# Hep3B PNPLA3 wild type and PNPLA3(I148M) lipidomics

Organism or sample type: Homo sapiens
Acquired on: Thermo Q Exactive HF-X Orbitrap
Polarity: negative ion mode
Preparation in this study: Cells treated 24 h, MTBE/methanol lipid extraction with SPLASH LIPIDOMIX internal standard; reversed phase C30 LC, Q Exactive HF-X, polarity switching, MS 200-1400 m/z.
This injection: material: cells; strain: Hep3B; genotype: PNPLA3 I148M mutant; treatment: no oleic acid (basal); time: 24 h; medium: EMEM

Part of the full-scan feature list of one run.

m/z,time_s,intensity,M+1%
381.174,327,1.8e5,25
811.582,327,1.5e5,55
426.172,327,8.2e4,28
226.965,327,4.3e4,-
716.617,327,4.0e4,-
742.632,328,1.9e5,42
232.986,328,1.9e5,-
446.906,328,9.1e4,-
264.934,328,8.7e4,-
520.910,328,6.6e4,-
440.888,328,4.5e4,-
362.942,328,4.3e4,-
327.254,328,4.2e4,-
385.939,328,3.7e4,-
839.619,329,1.9e5,-
310.931,329,9.4e4,-
397.169,329,7.4e4,32
214.513,329,6.1e4,-
304.914,329,6.1e4,-
862.594,329,4.9e4,35
285.207,329,4.1e4,-
738.582,329,3.9e4,-
841.624,329,3.8e4,-
637.432,329,3.8e4,-
239.092,329,3.5e4,-
766.621,329,3.8e4,-
372.902,329,3.6e4,-
357.280,336,1.2e5,-
533.292,357,4.2e4,27
596.393,361,1.7e5,30
622.409,361,3.5e4,-
534.356,364,1.2e5,32
314.112,369,6.2e4,-
738.583,369,3.6e4,-
812.586,370,5.1e4,-
735.582,372,2.1e5,51
742.632,372,1.5e5,46
743.595,372,6.0e4,47
760.586,372,5.2e4,-
859.588,372,3.1e5,64
811.582,372,9.6e4,-
715.613,372,7.2e4,55
727.648,374,3.8e4,-
839.619,376,9.4e4,57
446.376,376,7.8e4,40
581.207,379,3.4e4,35
467.214,380,5.2e4,23
835.513,381,3.5e4,54
407.247,386,6.0e4,37
521.240,386,3.8e4,36
214.512,393,5.1e4,-
359.296,399,3.5e4,-
233.930,411,9.4e4,-
232.931,411,5.5e4,-
207.931,411,5.5e4,-
494.362,414,7.2e4,33
522.357,414,3.8e4,-
582.414,414,6.1e4,38
883.513,414,4.2e4,57
839.487,421,1.4e5,53
841.627,424,1.4e5,-
588.898,424,3.5e4,-
409.311,425,7.1e4,-
857.573,426,4.6e4,-
430.929,426,3.5e4,-
829.592,426,3.4e4,-
815.487,427,1.2e5,51
514.893,427,8.3e4,-
773.642,427,6.1e4,-
582.881,427,5.9e4,-
716.616,427,4.7e4,-
790.631,427,3.6e4,-
446.906,428,9.9e4,-
214.511,428,5.9e4,-
744.598,428,4.5e4,-
738.583,428,4.4e4,-
440.889,428,4.4e4,-
407.169,428,3.8e4,-
239.092,428,3.8e4,-
839.619,429,2.5e5,54
283.264,429,1.8e5,14
520.910,429,1.3e5,-
316.948,429,1.2e5,-
764.607,429,1.0e5,-
383.190,429,9.9e4,24
399.184,429,8.7e4,31
264.934,429,8.4e4,-
309.280,429,8.3e4,-
842.631,429,7.7e4,27
473.283,429,7.2e4,-
452.923,429,6.8e4,-
300.975,429,6.7e4,-
207.088,429,5.5e4,-
1045.065,429,5.3e4,-
1043.050,429,4.8e4,-
362.941,429,4.4e4,-
410.314,429,4.0e4,-
508.876,429,3.8e4,-
481.332,429,3.6e4,-
304.914,430,5.3e4,-
791.611,430,4.9e4,-
1143.043,430,3.7e4,-
428.187,430,3.4e4,-
789.472,435,7.3e4,-
593.405,437,8.2e4,42
214.514,437,4.6e4,-
661.439,440,9.5e4,55
691.504,443,5.0e4,39
212.964,443,4.2e4,-
765.471,444,2.9e5,44
226.965,446,4.6e4,-
1132.438,447,4.1e4,-
760.585,448,6.8e4,-
453.431,448,4.7e4,-
359.071,448,3.8e4,-
214.512,449,1.4e5,-
294.950,449,1.3e5,-
407.168,449,1.1e5,-
1199.422,449,7.1e4,-
773.641,449,6.1e4,-
302.832,449,5.6e4,-
430.069,449,5.5e4,-
243.160,449,5.1e4,-
216.375,449,5.1e4,-
1043.050,449,5.0e4,-
717.611,449,4.6e4,-
1211.030,449,4.5e4,-
280.898,449,4.4e4,-
271.228,449,4.4e4,-
1143.045,449,4.3e4,-
296.893,449,4.3e4,-
385.938,449,4.0e4,-
790.632,449,3.6e4,-
472.082,449,3.4e4,-
1001.477,450,2.9e5,58
735.582,450,2.6e5,51
811.582,450,2.6e5,57
249.963,450,2.4e5,-
839.619,450,2.4e5,60
742.632,450,2.1e5,73
232.986,450,2.0e5,-
293.176,450,1.7e5,-
214.515,450,1.5e5,-
1069.463,450,1.3e5,70
299.919,450,1.1e5,-
473.282,450,1.0e5,-
715.613,450,9.7e4,-
1137.451,450,9.1e4,39
995.460,450,9.1e4,60
821.661,450,8.4e4,-
1063.448,450,8.2e4,-
1733.016,450,8.2e4,-
743.595,450,7.5e4,-
758.587,450,7.4e4,-
313.238,450,6.5e4,-
865.041,450,6.2e4,-
1131.433,450,5.8e4,-
872.970,450,5.6e4,-
216.381,450,5.5e4,-
216.505,450,4.7e4,-
455.153,450,4.0e4,-
271.016,451,3.0e5,-
212.910,451,2.3e5,-
368.961,451,7.8e4,-
344.979,451,7.0e4,-
1205.438,451,5.9e4,-
297.243,451,4.6e4,-
498.153,451,3.8e4,-
249.031,451,3.5e4,-
302.828,452,4.9e4,-
329.233,452,3.7e4,-
210.969,454,4.8e4,-
650.440,454,5.8e4,-
562.388,455,2.9e5,32
717.519,455,1.2e5,49
859.476,455,3.4e4,71
506.361,456,6.1e4,-
694.467,461,7.4e4,40
624.425,461,5.8e4,-
858.548,461,4.8e4,-
843.518,477,3.1e5,46
779.487,483,4.2e4,55
776.499,485,8.5e4,49
879.503,485,4.7e4,53
705.519,489,9.5e4,37
903.558,490,3.4e4,59
901.545,491,6.0e4,56
1243.717,493,4.8e4,63
767.488,493,4.3e4,54
829.488,493,1.3e5,45
866.556,496,5.6e4,-
869.575,496,3.4e4,-
842.556,497,2.0e5,47
766.525,497,6.2e4,45
778.504,497,3.5e4,-
935.506,498,5.1e4,61
868.570,499,6.5e4,-
754.503,500,4.8e4,55
901.546,500,4.1e4,47
744.488,501,3.9e4,-
